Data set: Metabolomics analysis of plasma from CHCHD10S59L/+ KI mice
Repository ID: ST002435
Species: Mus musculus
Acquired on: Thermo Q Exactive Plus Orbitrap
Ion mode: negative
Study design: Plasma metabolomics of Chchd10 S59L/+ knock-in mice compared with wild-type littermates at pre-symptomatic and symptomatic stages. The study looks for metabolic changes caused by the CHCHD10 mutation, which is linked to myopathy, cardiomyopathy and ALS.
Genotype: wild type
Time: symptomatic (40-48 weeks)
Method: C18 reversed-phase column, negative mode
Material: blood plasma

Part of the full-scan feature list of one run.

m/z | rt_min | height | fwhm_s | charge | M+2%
231.854 | 2.40 | 1.5e5 | 56 | - | -
180.912 | 2.41 | 3.2e5 | 50 | - | -
194.927 | 2.43 | 2.1e5 | 24 | - | -
185.892 | 2.43 | 1.6e5 | 46 | - | -
213.887 | 2.44 | 7.3e5 | 54 | - | -
99.925 | 2.44 | 5.3e5 | 11 | - | -
164.947 | 2.45 | 3.5e5 | 25 | - | -
239.887 | 2.45 | 2.4e5 | 51 | - | -
79.956 | 2.45 | 1.4e5 | 2 | - | -
197.892 | 2.45 | 1.3e5 | 47 | - | -
204.892 | 2.47 | 3.2e5 | 48 | - | -
255.822 | 2.47 | 5.2e5 | 77 | - | -
96.985 | 2.48 | 1.6e5 | 3 | - | -
205.071 | 2.48 | 1.5e5 | 5 | - | -
79.956 | 2.49 | 1.6e5 | 1 | - | -
199.805 | 2.50 | 7.6e5 | 49 | - | -
226.918 | 2.50 | 2.9e5 | 44 | - | -
96.934 | 2.50 | 1.9e5 | 6 | - | -
390.108 | 2.51 | 2.0e5 | 10 | - | -
79.956 | 2.51 | 1.5e5 | 2 | - | -
292.141 | 2.52 | 5.4e5 | 13 | 1 | -
61.987 | 2.52 | 2.9e5 | 10 | - | -
202.108 | 2.54 | 1.8e5 | 11 | - | -
130.086 | 2.55 | 4.0e5 | 13 | - | -
260.024 | 2.55 | 1.9e5 | 7 | - | -
79.956 | 2.55 | 1.5e5 | 2 | - | -
114.933 | 2.56 | 5.6e5 | 11 | - | -
159.029 | 2.57 | 1.7e5 | 16 | - | -
273.073 | 2.57 | 1.4e5 | 5 | - | -
227.067 | 2.58 | 2.1e5 | 5 | 1 | -
79.956 | 2.58 | 1.4e5 | 1 | - | -
96.984 | 2.59 | 1.6e5 | 6 | - | -
96.984 | 2.61 | 1.7e5 | 2 | - | -
99.924 | 2.61 | 4.4e5 | 1 | - | -
309.870 | 2.63 | 1.7e5 | 53 | - | -
114.933 | 2.64 | 5.3e5 | 33 | - | -
194.012 | 2.64 | 2.9e5 | 23 | - | -
164.947 | 2.65 | 3.2e5 | 20 | - | -
118.926 | 2.65 | 3.1e5 | 2 | - | -
61.987 | 2.65 | 2.8e5 | 3 | - | -
96.934 | 2.65 | 1.4e5 | 5 | - | -
79.956 | 2.68 | 1.4e5 | 9 | - | -
61.987 | 2.70 | 2.4e5 | 2 | - | -
115.039 | 2.71 | 2.0e5 | 9 | - | -
96.984 | 2.71 | 1.2e5 | 4 | - | -
118.926 | 2.72 | 3.4e5 | 5 | - | -
370.128 | 2.72 | 1.3e5 | 5 | - | -
173.045 | 2.72 | 1.5e5 | 4 | - | -
99.924 | 2.76 | 4.7e5 | 4 | - | -
118.926 | 2.76 | 3.0e5 | 4 | - | -
118.926 | 2.82 | 2.9e5 | 1 | - | -
85.028 | 2.82 | 1.9e5 | 11 | - | -
96.949 | 2.82 | 1.7e5 | 2 | - | -
129.018 | 2.82 | 5.1e5 | 9 | 1 | -
147.065 | 2.84 | 1.4e5 | 5 | - | -
99.925 | 2.84 | 4.6e5 | 3 | - | -
111.008 | 2.84 | 1.7e5 | 13 | - | -
61.987 | 2.85 | 2.6e5 | 4 | - | -
99.925 | 2.86 | 4.3e5 | 3 | - | -
87.007 | 2.88 | 4.4e5 | 424 | - | -
61.987 | 2.89 | 2.3e5 | 4 | - | -
118.926 | 2.93 | 2.7e5 | 5 | - | -
99.925 | 2.94 | 4.7e5 | 3 | - | -
267.074 | 2.95 | 1.4e5 | 6 | - | -
131.034 | 2.96 | 8.3e5 | 5 | - | -
118.926 | 2.96 | 2.8e5 | 3 | - | -
99.924 | 2.96 | 5.2e5 | 1 | - | -
61.987 | 2.96 | 2.5e5 | 3 | - | -
61.987 | 3.00 | 2.4e5 | 5 | - | -
118.926 | 3.01 | 2.6e5 | 2 | - | -
205.071 | 3.04 | 1.4e5 | 5 | - | -
118.926 | 3.05 | 2.5e5 | 2 | - | -
99.925 | 3.05 | 4.8e5 | 9 | - | -
239.903 | 3.05 | 4.2e5 | 416 | - | -
118.926 | 3.09 | 2.8e5 | 2 | - | -
118.926 | 3.11 | 2.8e5 | 2 | - | -
118.926 | 3.14 | 2.7e5 | 1 | - | -
99.925 | 3.16 | 4.6e5 | 15 | - | -
118.926 | 3.19 | 2.5e5 | 2 | - | -
118.926 | 3.22 | 2.6e5 | 4 | - | -
118.926 | 3.32 | 2.6e5 | 3 | - | -
118.926 | 3.34 | 2.7e5 | 1 | - | -
118.926 | 3.35 | 2.7e5 | 1 | - | -
145.050 | 3.37 | 2.9e5 | 23 | - | -
118.926 | 3.38 | 2.5e5 | 2 | - | -
113.925 | 3.38 | 2.2e5 | 20 | - | -
308.995 | 3.39 | 3.5e5 | 5 | - | -
232.059 | 3.39 | 1.9e5 | 5 | - | -
256.105 | 3.40 | 1.7e5 | 4 | 1 | -
118.926 | 3.43 | 2.4e5 | 2 | - | -
606.075 | 3.43 | 1.2e5 | 74 | - | -
370.128 | 3.43 | 7.3e5 | 5 | 1 | 2
147.065 | 3.45 | 1.5e5 | 5 | - | -
118.926 | 3.47 | 2.5e5 | 3 | - | -
118.926 | 3.52 | 2.5e5 | 2 | - | -
205.936 | 3.54 | 2.1e5 | 325 | - | -
118.926 | 3.55 | 2.2e5 | 2 | - | -
61.987 | 3.58 | 2.4e5 | 33 | - | -
118.926 | 3.60 | 2.7e5 | 3 | - | -
163.941 | 3.61 | 2.6e5 | 278 | - | -
